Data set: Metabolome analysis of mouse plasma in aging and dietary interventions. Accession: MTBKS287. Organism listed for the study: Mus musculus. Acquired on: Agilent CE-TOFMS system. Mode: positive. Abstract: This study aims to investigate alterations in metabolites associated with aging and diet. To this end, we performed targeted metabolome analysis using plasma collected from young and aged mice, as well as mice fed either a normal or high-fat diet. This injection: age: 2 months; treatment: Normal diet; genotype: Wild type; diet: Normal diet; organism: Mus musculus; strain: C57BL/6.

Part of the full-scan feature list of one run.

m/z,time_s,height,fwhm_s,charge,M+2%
68.076,935,2.6e3,5,-,-
129.029,937,1.1e4,5,-,-
183.210,937,2.3e3,9,-,-
67.275,937,2.5e3,5,-,-
51.106,937,2.4e3,110,-,-
311.254,938,4.7e3,31,-,-
135.028,938,4.0e3,133,-,-
66.024,939,8.5e3,5,-,-
162.995,939,4.1e3,22,-,-
297.245,939,2.5e3,25,-,-
116.996,939,5.4e3,27,-,-
101.009,939,3.0e3,21,-,-
165.008,939,2.8e3,38,-,-
203.078,941,2.7e3,77,-,-
487.365,941,3.1e3,7,1,-
83.149,941,2.4e3,12,-,-
258.210,942,3.4e3,5,-,-
66.945,942,3.3e3,6,-,-
183.215,944,2.4e3,5,-,-
385.298,945,2.4e3,17,-,-
182.032,946,3.0e3,21,-,-
182.038,947,2.9e3,22,-,-
266.199,948,2.6e3,5,-,-
66.277,949,7.2e3,4,-,-
162.990,949,4.4e3,8,-,-
84.962,949,2.8e3,115,-,-
164.984,949,2.3e3,5,-,-
201.111,949,2.3e3,7,-,-
107.069,950,3.6e3,7,-,-
118.087,950,2.7e3,16,-,-
487.365,951,2.8e3,13,-,-
68.075,951,2.9e3,5,-,-
67.266,951,2.8e3,4,-,-
67.446,951,2.5e3,5,-,-
67.531,951,2.3e3,8,-,-
129.029,952,9.9e3,11,-,-
65.986,952,8.8e3,5,-,-
66.690,952,4.4e3,7,-,-
487.358,952,2.7e3,15,-,-
66.352,953,6.2e3,6,-,-
297.238,953,2.4e3,9,-,-
130.086,953,4.8e3,7,-,-
97.171,953,3.9e3,52,-,-
311.260,953,3.9e3,10,-,-
66.799,953,3.8e3,8,-,-
385.290,953,2.7e3,13,-,-
66.394,955,5.9e3,7,-,-
67.025,955,3.4e3,10,-,-
107.072,955,3.3e3,9,-,-
66.455,957,5.5e3,7,-,-
66.441,958,5.7e3,6,-,-
266.199,958,3.3e3,6,-,-
182.033,958,3.2e3,10,-,-
64.020,958,2.7e3,33,-,-
162.995,959,3.4e3,7,-,-
66.771,959,3.8e3,5,-,-
385.298,959,2.4e3,5,-,-
66.945,960,3.2e3,7,-,-
66.903,961,3.2e3,5,-,-
67.261,961,2.6e3,3,-,-
83.149,962,2.8e3,17,-,-
93.052,963,4.6e3,55,-,-
162.995,963,3.7e3,5,-,-
201.112,963,2.3e3,9,-,-
101.010,964,2.8e3,30,-,-
67.446,964,2.4e3,4,-,-
68.071,965,2.8e3,16,-,-
67.002,965,3.1e3,6,-,-
66.024,966,8.4e3,10,-,-
66.832,966,3.7e3,3,-,-
297.245,966,2.4e3,17,-,-
267.228,966,2.2e3,11,-,-
66.253,967,7.7e3,13,-,-
66.277,967,7.3e3,12,-,-
165.014,967,2.5e3,12,-,-
66.371,967,6.3e3,7,-,-
64.976,967,2.8e3,5,-,-
385.298,967,2.4e3,12,-,-
66.436,968,5.5e3,5,-,-
116.986,968,4.1e3,4,-,-
251.073,968,2.6e3,49,-,-
84.962,968,2.6e3,31,-,-
138.054,969,2.4e3,5,-,-
385.290,969,2.4e3,14,-,-
116.996,971,4.8e3,8,-,-
182.038,971,2.9e3,15,-,-
66.841,971,3.6e3,5,-,-
302.198,972,3.7e3,6,-,-
67.455,972,2.6e3,5,-,-
251.080,972,2.3e3,4,-,-
97.172,973,4.9e3,38,-,-
66.908,974,3.4e3,7,-,-
68.022,977,4.4e3,15,-,-
165.008,977,2.7e3,6,-,-
67.294,977,2.5e3,5,-,-
129.029,978,1.0e4,4,-,-
55.037,978,9.9e3,9,-,-
183.211,979,2.3e3,28,-,-
64.905,979,2.3e3,13,-,-
68.077,979,2.6e3,5,-,-
64.018,981,2.7e3,29,-,-
162.995,981,3.7e3,17,-,-
67.021,981,3.2e3,10,-,-
487.358,981,3.1e3,181,-,-
201.112,981,2.4e3,17,-,-
182.032,982,2.8e3,16,-,-
67.275,982,2.7e3,5,-,-
297.239,982,2.6e3,8,-,-
116.996,984,4.4e3,7,-,-
162.990,985,3.9e3,4,-,-
413.330,985,3.3e3,7,-,-
165.015,985,2.6e3,8,-,-
297.245,985,2.3e3,6,-,-
164.984,985,2.3e3,8,-,-
64.982,985,2.9e3,7,-,-
66.634,986,4.3e3,5,-,-
66.230,987,7.9e3,6,-,-
93.053,987,3.6e3,5,-,-
67.242,987,2.8e3,8,-,-
68.020,987,4.2e3,7,-,-
429.319,987,2.3e3,88,-,-
55.037,988,9.7e3,18,-,-
385.290,988,2.5e3,7,-,-
66.784,989,3.8e3,5,-,-
83.150,989,2.4e3,4,-,-
66.019,990,8.5e3,7,-,-
107.072,990,3.5e3,59,-,-
87.081,991,2.8e3,83,-,-
101.012,991,2.4e3,15,-,-
116.996,992,4.6e3,7,-,-
151.094,993,4.7e3,45,-,-
162.990,993,4.1e3,11,-,-
297.245,993,2.6e3,11,-,-
165.008,994,2.4e3,8,-,-
67.417,995,2.4e3,5,-,-
152.052,996,4.9e3,7,-,-
169.058,997,4.3e3,6,-,-
130.051,997,3.7e3,6,-,-
68.082,997,2.6e3,7,-,-
65.794,997,1.2e4,4,-,-
182.032,999,3.2e3,3,-,-
67.025,999,3.1e3,7,-,-
83.149,999,2.7e3,19,-,-
66.992,1001,3.2e3,3,-,-
101.013,1001,2.4e3,7,-,-
68.071,1002,2.7e3,5,-,-
66.253,1003,7.5e3,7,-,-
66.785,1003,3.8e3,5,-,-
66.596,1003,4.4e3,5,-,-
84.077,1003,2.2e3,89,-,-
117.087,1004,1.1e4,4,-,-
64.980,1005,2.6e3,12,-,-
183.216,1005,2.2e3,5,-,-
129.033,1005,9.8e3,17,-,-
67.332,1006,2.7e3,13,-,-
385.298,1007,2.3e3,11,-,-
93.051,1007,4.2e3,46,-,-
297.238,1007,2.7e3,10,-,-
66.902,1008,3.3e3,6,-,-
182.033,1008,2.4e3,5,-,-
55.037,1009,9.9e3,13,-,-
125.039,1009,3.0e3,113,-,-
67.422,1009,2.4e3,10,-,-
162.990,1010,4.2e3,4,-,-
165.016,1010,2.9e3,4,-,-
487.366,1010,2.8e3,9,-,-
182.038,1011,2.9e3,11,-,-
64.017,1011,3.3e3,19,-,-
66.474,1012,5.2e3,4,-,-
67.200,1012,3.2e3,8,-,-
297.245,1013,2.5e3,9,-,-
66.860,1014,3.5e3,4,-,-
101.009,1015,2.5e3,29,-,-
64.960,1015,2.3e3,7,-,-
104.071,1015,5.9e3,6,-,-
311.254,1016,4.6e3,69,-,-
84.962,1016,2.9e3,50,-,-
66.686,1017,4.2e3,9,-,-
67.021,1017,3.2e3,11,-,-
116.996,1017,5.2e3,16,-,-
162.078,1019,2.9e3,6,-,-
183.211,1019,2.3e3,34,-,-
241.034,1020,7.7e3,7,-,-
162.995,1021,3.1e3,3,-,-
297.245,1021,2.2e3,6,-,-
67.446,1021,2.3e3,8,-,-
67.025,1022,3.1e3,5,-,-
97.202,1022,2.2e3,6,-,-
66.024,1025,8.9e3,9,-,-
147.041,1025,7.4e3,29,-,-
64.019,1025,3.0e3,50,-,-
64.975,1025,2.6e3,6,-,-
297.238,1026,2.6e3,10,-,-
66.249,1027,7.5e3,7,-,-
177.105,1027,4.1e3,7,-,-
87.080,1027,2.5e3,23,-,-
66.333,1028,6.3e3,5,-,-
162.995,1029,3.5e3,16,-,-
83.149,1029,2.6e3,14,-,-
162.990,1029,3.4e3,7,-,-
66.860,1030,3.3e3,6,-,-
107.069,1031,3.7e3,6,-,-
167.087,1032,1.1e4,7,-,-
68.020,1033,4.0e3,33,-,-
355.280,1033,5.5e3,8,-,-
311.260,1033,3.9e3,4,-,-
182.032,1033,3.1e3,16,-,-
297.245,1033,2.6e3,23,-,-
64.016,1034,2.3e3,7,-,-
385.290,1035,2.6e3,6,-,-
65.808,1037,1.1e4,3,-,-
376.234,1037,6.0e3,7,-,-
66.160,1038,1.3e4,7,-,-
66.422,1038,5.6e3,4,-,-
203.078,1038,2.7e3,58,-,-
288.262,1039,5.8e3,47,-,-
97.171,1041,5.4e3,207,-,-
97.202,1041,3.3e3,11,-,-
59.050,1041,2.8e3,253,-,-
69.000,1041,5.0e3,7,-,-
68.063,1041,2.4e3,6,-,-
66.808,1042,3.5e3,4,-,-
67.030,1043,3.2e3,7,-,-
297.238,1043,2.7e3,23,-,-
55.037,1043,9.9e3,13,-,-
116.996,1043,5.1e3,13,-,-
165.015,1043,2.6e3,8,-,-
135.024,1044,3.8e3,4,-,-
182.033,1044,3.0e3,4,-,-
137.032,1044,2.3e3,25,-,-
93.050,1045,4.3e3,17,-,-
87.079,1045,2.4e3,11,-,-
66.024,1047,8.4e3,9,-,-
69.000,1047,4.7e3,3,-,-
66.342,1047,6.3e3,5,-,-
116.986,1047,3.9e3,6,-,-
67.304,1047,2.6e3,6,-,-
274.163,1049,4.5e3,8,1,-
93.053,1049,3.7e3,8,-,-
257.147,1049,7.2e3,6,-,-
140.071,1049,6.4e3,8,-,-
66.230,1051,8.3e3,7,-,-
67.266,1051,2.6e3,11,-,-
97.212,1051,2.3e3,5,-,-
147.041,1051,6.9e3,13,-,-
182.038,1051,2.9e3,3,-,-
107.072,1052,3.2e3,4,-,-
66.917,1052,3.1e3,6,-,-
385.297,1052,2.3e3,17,-,-
66.019,1053,8.4e3,7,-,-
69.000,1053,4.8e3,7,-,-
203.078,1053,2.5e3,5,-,-
67.427,1053,2.3e3,9,-,-
68.074,1054,2.5e3,4,-,-
116.996,1055,4.9e3,12,-,-
93.054,1055,4.1e3,3,-,-
165.008,1055,2.7e3,11,-,-
311.254,1055,4.3e3,36,1,-
67.209,1055,2.9e3,4,-,-
101.009,1055,2.8e3,12,-,-
297.245,1055,2.6e3,11,-,-
162.995,1056,3.9e3,20,-,-
134.039,1056,2.9e3,95,-,-
65.958,1057,9.1e3,3,-,-
66.540,1057,4.8e3,9,-,-
267.228,1057,2.3e3,5,-,-
68.996,1057,5.2e3,6,-,-
67.304,1057,2.6e3,6,-,-
65.986,1058,8.7e3,5,-,-
175.109,1058,2.8e3,7,-,-
55.037,1059,1.1e4,5,-,-
65.874,1060,1.0e4,4,-,-
125.039,1060,2.7e3,86,-,-
66.024,1061,8.6e3,5,-,-
66.253,1061,7.4e3,12,-,-
66.936,1061,3.2e3,7,-,-
151.094,1061,4.8e3,8,-,-
129.029,1062,1.0e4,8,-,-
69.000,1062,4.7e3,4,-,-
66.681,1063,4.3e3,5,-,-
377.329,1063,3.4e3,764,-,-
67.162,1063,3.3e3,8,-,-
83.149,1063,2.6e3,20,-,-
251.073,1064,2.6e3,21,-,-
443.342,1065,3.9e3,4,-,-
385.298,1065,2.3e3,6,-,-
66.408,1066,5.7e3,5,-,-
162.990,1066,4.4e3,9,-,-
84.962,1066,3.3e3,69,-,-
68.076,1066,2.8e3,6,-,-
101.013,1066,2.6e3,15,-,-
165.014,1066,2.6e3,6,-,-
116.991,1067,6.5e3,4,-,-
165.009,1067,3.1e3,8,-,-
203.078,1067,3.1e3,252,-,-
67.507,1068,2.2e3,5,-,-
68.998,1069,5.7e3,62,-,-
66.446,1069,5.4e3,5,-,-
66.709,1069,3.9e3,8,-,-
251.073,1069,2.5e3,13,-,-
66.024,1069,8.5e3,5,-,-
183.211,1069,2.3e3,50,-,-
55.037,1070,9.8e3,6,-,-
311.260,1070,4.0e3,14,-,-
66.474,1071,5.2e3,5,-,-
68.021,1072,3.9e3,19,-,-
65.939,1073,9.2e3,6,-,-
129.029,1073,1.0e4,7,-,-
134.044,1073,6.3e3,7,-,-
67.313,1073,2.4e3,6,-,-
197.229,1073,2.3e3,173,-,-
144.104,1075,7.9e3,7,1,-
64.980,1075,2.6e3,4,-,-
166.080,1075,2.3e3,3,-,-
66.432,1077,5.8e3,6,-,-
101.009,1077,2.4e3,28,-,-
66.230,1079,7.9e3,5,-,-
297.245,1079,2.4e3,19,-,-
67.021,1080,3.1e3,7,-,-
97.202,1081,2.2e3,6,-,-
66.564,1083,4.6e3,5,-,-
66.865,1083,3.4e3,3,-,-
64.020,1083,2.6e3,12,-,-
66.841,1083,3.5e3,7,-,-
165.014,1083,2.4e3,16,-,-
214.050,1084,1.0e4,9,1,-
162.990,1084,4.0e3,13,-,-
427.099,1085,4.4e3,8,1,-
66.160,1085,1.2e4,4,-,-
65.949,1085,9.1e3,5,-,-
66.512,1085,5.1e3,9,-,-
135.024,1085,3.2e3,5,-,-
64.979,1086,2.5e3,9,-,-
107.072,1087,3.5e3,37,-,-
51.106,1087,2.3e3,100,-,-
55.037,1087,9.9e3,4,-,-
66.253,1090,7.7e3,5,-,-
67.351,1090,2.6e3,7,-,-
65.939,1091,9.2e3,3,-,-
116.986,1091,5.2e3,5,-,-
66.568,1091,4.7e3,6,-,-
107.069,1091,3.4e3,7,-,-
117.010,1091,2.7e3,4,-,-
65.977,1091,9.0e3,5,-,-
162.995,1091,3.9e3,11,-,-
267.228,1091,2.2e3,10,-,-
219.054,1093,5.0e3,621,-,-
165.014,1093,2.7e3,4,-,-
201.112,1093,2.2e3,12,-,-
66.300,1093,7.0e3,4,-,-
68.023,1093,3.7e3,4,-,-
164.984,1093,2.5e3,4,-,-
67.375,1093,2.5e3,6,-,-
64.016,1093,2.4e3,11,-,-
182.038,1095,2.7e3,5,-,-
297.238,1095,2.6e3,9,-,-
66.413,1095,5.7e3,8,-,-
158.106,1095,5.4e3,5,-,-
68.019,1095,4.2e3,17,-,-
66.643,1096,4.4e3,7,-,-
83.149,1096,2.7e3,31,-,-
97.212,1096,2.5e3,10,-,-
65.958,1097,9.0e3,5,-,-
66.230,1097,8.1e3,4,-,-
55.037,1097,9.7e3,4,-,-
101.012,1097,2.4e3,8,-,-
66.926,1099,3.2e3,6,-,-
164.992,1099,2.4e3,4,-,-
68.080,1100,2.6e3,8,-,-
430.250,1101,2.3e3,6,-,-
129.033,1102,1.1e4,27,-,-
67.238,1102,2.7e3,6,-,-
66.624,1103,5.0e3,5,-,-
67.323,1105,2.5e3,5,-,-
66.182,1105,1.3e4,7,-,-
66.860,1105,3.7e3,6,-,-
67.025,1105,3.1e3,11,-,-
87.081,1105,2.9e3,123,-,-
166.060,1107,2.7e3,26,-,-
93.050,1107,4.1e3,23,-,-
64.020,1107,2.8e3,13,-,-
165.008,1107,2.6e3,9,-,-
223.108,1107,2.3e3,7,-,-
55.037,1108,9.9e3,5,-,-
116.996,1109,5.8e3,37,-,-
68.076,1109,2.5e3,7,-,-
101.009,1109,2.5e3,9,-,-
66.945,1111,3.3e3,4,-,-
66.926,1111,3.3e3,6,-,-
162.995,1113,3.6e3,10,-,-
204.032,1114,3.1e3,5,-,-
66.610,1115,4.6e3,5,-,-
64.016,1115,2.7e3,7,-,-
385.290,1115,2.6e3,93,-,-
67.398,1115,2.4e3,4,-,-
87.077,1115,2.3e3,6,-,-
65.846,1116,1.1e4,6,-,-
162.990,1117,3.4e3,4,-,-
66.399,1117,5.7e3,4,-,-
66.785,1117,3.6e3,5,-,-
